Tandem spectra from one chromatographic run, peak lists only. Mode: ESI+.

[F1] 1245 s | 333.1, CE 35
strong (>30%): 123.1 175.1 193.2
medium (5-30%): 122.1 131.1 133.1 147.1 176.2 181.2 194.2 211.0 315.1
weak (<5%): 105.1 157.1 163.2 229.2 287.1 324.1

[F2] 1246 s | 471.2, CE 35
strong (>30%): 383.3 427.2
medium (5-30%): 365.3 382.3 384.2 409.3 426.2 428.3
weak (<5%): 385.2 425.3 453.1

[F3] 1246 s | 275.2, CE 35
strong (>30%): 115.1

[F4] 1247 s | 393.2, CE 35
strong (>30%): 374.5 375.1 383.6 384.3
medium (5-30%): 127.0 145.1 189.2 207.1 249.1 271.2 287.1 323.4 332.3 347.3 349.2 357.2 361.2 364.1 373.6 379.0
weak (<5%): 144.4 231.2 263.2 305.2 333.3 356.5 370.2 376.3

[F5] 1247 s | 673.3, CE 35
strong (>30%): 627.2 655.2
medium (5-30%): 435.4 609.4 619.1 637.2 644.5 645.2 654.4
weak (<5%): 591.3 626.2 636.3

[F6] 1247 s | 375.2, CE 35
strong (>30%): 357.0 365.9
medium (5-30%): 109.1 127.1 211.2 230.9 235.1 239.1 242.3 245.2 249.0 253.2 287.1 305.5 306.3 313.4 314.4 315.3 321.0 329.3 331.2 338.5 339.2 352.5
weak (<5%): 217.1 238.2 344.6 360.6

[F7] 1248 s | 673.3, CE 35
strong (>30%): 627.2 655.2
medium (5-30%): 435.3 609.3 619.1 636.6 637.3 645.3 654.5
weak (<5%): 501.3 507.2 591.3 626.5 644.6

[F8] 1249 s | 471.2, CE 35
strong (>30%): 383.3 427.2
medium (5-30%): 409.3
weak (<5%): 365.3 385.2 453.2

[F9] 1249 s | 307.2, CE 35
strong (>30%): 199.1 247.0
medium (5-30%): 109.1 145.0 289.1
weak (<5%): 127.0

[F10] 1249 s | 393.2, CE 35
strong (>30%): 375.0
medium (5-30%): 127.1 144.9 249.0 287.2 347.3 349.1 357.1 374.1 379.0 384.0
weak (<5%): 189.1 203.0 261.1 271.1 323.4 331.2 333.2 339.0 370.4 383.2 384.8

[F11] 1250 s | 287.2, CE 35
strong (>30%): 86.2 182.2 200.1
medium (5-30%): 130.1 132.2 228.1 241.3

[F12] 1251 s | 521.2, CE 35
strong (>30%): 391.1
medium (5-30%): 181.0 311.1 503.3
weak (<5%): 163.0 193.2 287.2 445.3 502.7

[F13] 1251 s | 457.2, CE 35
strong (>30%): 149.1 191.1 415.1
medium (5-30%): 151.2 193.1 209.1 413.2 421.3 439.1 448.1

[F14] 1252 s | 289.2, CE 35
strong (>30%): 133.1 183.2 201.1
medium (5-30%): 87.2 131.1 184.3 202.2 229.2 243.2
weak (<5%): 86.4 182.2 242.2

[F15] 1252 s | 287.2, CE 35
strong (>30%): 132.2 182.2 200.2
medium (5-30%): 86.1 130.1 228.3 241.2

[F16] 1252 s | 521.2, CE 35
strong (>30%): 391.1
medium (5-30%): 181.2 311.1 503.1
weak (<5%): 163.1 193.1 287.1 445.3

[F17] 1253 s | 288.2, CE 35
strong (>30%): 182.1 200.1 201.1
medium (5-30%): 86.1 87.1 130.1 131.1 132.1 133.2 183.2 228.2 229.2 241.3 242.3

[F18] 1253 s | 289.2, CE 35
strong (>30%): 87.1 133.2 183.3 201.2
medium (5-30%): 131.1 182.5 200.3 202.2 229.2 243.4
weak (<5%): 132.1 141.2 184.2 230.3 242.5

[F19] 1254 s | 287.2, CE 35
strong (>30%): 182.1 200.1
medium (5-30%): 86.0 130.1 132.1 228.1 241.2

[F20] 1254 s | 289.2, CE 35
strong (>30%): 184.1 201.2 202.1 244.3
medium (5-30%): 87.1 88.1 131.0 132.0 133.1 134.2 183.1 230.2
weak (<5%): 271.9

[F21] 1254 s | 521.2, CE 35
strong (>30%): 391.1
medium (5-30%): 163.0 181.0 311.2 503.2
weak (<5%): 193.1 287.4 445.3

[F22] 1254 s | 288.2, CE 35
strong (>30%): 86.1 132.1 182.2 183.2 200.1 201.2 242.3
medium (5-30%): 87.1 130.1 131.1 133.1 228.2 229.3 241.2

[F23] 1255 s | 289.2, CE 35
strong (>30%): 87.0 133.2 183.3 201.1
medium (5-30%): 131.1 200.3 202.3 229.2 243.3 244.3
weak (<5%): 86.1 129.9 132.1 182.1 184.2

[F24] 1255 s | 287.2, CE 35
strong (>30%): 132.1 182.2 200.1
medium (5-30%): 86.1 130.1 228.2 241.3
weak (<5%): 269.1

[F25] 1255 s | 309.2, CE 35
strong (>30%): 121.1 147.0 167.1 193.2 221.1 263.2
medium (5-30%): 103.0 120.0 129.1 143.1 165.2 166.3 192.6 203.1 249.1
weak (<5%): 207.1 231.1 291.1

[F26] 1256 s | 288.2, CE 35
strong (>30%): 132.1 182.2 200.1 201.2 242.3
medium (5-30%): 86.1 87.1 130.0 131.0 133.1 183.2 228.2 229.3 241.2

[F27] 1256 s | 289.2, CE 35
strong (>30%): 87.0 133.1 183.2 201.1 243.2
medium (5-30%): 131.0 184.4 202.2 229.2
weak (<5%): 132.1 200.0 244.4

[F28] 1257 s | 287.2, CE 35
strong (>30%): 182.1 200.2
medium (5-30%): 86.1 130.1 132.2 228.3 241.2

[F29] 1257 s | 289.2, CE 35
strong (>30%): 184.2 201.2 202.2 244.3
medium (5-30%): 87.0 88.1 131.0 132.0 133.1 134.1 183.1 229.3 230.1
weak (<5%): 234.2 243.6 272.1

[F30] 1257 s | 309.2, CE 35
strong (>30%): 121.1 147.1 167.2 193.1 221.1
medium (5-30%): 103.1 120.1 143.1 165.0 166.3 203.1 220.4 249.2 262.4 263.3
weak (<5%): 129.0 146.0 207.1

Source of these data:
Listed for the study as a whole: Physcomitrium patens, blank sample
Mass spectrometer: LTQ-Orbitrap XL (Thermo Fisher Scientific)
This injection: treatment: 15N treatment; organism: Physcomitrium patens; tissue: gametophore
Study: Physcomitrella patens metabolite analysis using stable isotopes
